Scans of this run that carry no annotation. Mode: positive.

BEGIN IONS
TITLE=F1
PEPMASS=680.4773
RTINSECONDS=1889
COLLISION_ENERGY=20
663.4574 100
664.4595 47
607.3936 22
665.4583 11
END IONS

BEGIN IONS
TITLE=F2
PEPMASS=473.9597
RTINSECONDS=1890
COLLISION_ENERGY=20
464.9570 100
473.9571 79
END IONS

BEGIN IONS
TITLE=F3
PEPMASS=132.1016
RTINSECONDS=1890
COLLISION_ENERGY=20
86.0970 100
END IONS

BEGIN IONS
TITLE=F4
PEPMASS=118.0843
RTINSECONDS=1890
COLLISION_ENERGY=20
72.0810 100
END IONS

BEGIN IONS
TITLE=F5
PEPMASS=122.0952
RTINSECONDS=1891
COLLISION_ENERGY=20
122.0967 100
END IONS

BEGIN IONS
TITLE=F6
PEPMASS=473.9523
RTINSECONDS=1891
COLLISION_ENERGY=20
473.9559 100
464.9594 80
END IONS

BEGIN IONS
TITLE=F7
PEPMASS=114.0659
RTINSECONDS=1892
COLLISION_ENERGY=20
114.0668 100
70.0650 55
END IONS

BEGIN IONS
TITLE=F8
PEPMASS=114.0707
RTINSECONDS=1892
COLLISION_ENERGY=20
114.0658 100
END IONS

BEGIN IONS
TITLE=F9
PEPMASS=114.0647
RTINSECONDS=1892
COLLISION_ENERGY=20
114.0666 100
70.0659 71
END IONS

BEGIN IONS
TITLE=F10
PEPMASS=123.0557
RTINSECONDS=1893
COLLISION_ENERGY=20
122.0974 100
END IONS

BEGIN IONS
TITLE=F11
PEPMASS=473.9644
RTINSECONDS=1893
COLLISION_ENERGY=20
464.9573 100
473.9578 98
END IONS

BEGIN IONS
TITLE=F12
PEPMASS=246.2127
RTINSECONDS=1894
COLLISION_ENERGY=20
246.2055 100
END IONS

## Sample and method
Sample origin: Homo sapiens
MS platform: Bruker Impact II QqTOF
Sample: material: serum; clinical group: decompensated NAFLD-related cirrhosis; method: HILIC; SeQuant ZIC-pHILIC Column; Bruker Impact II QqTOF; chromatography: HILIC; SeQuant ZIC-pHILIC Column
Dataset: Cirrhosis-related metabolomics study
Accession: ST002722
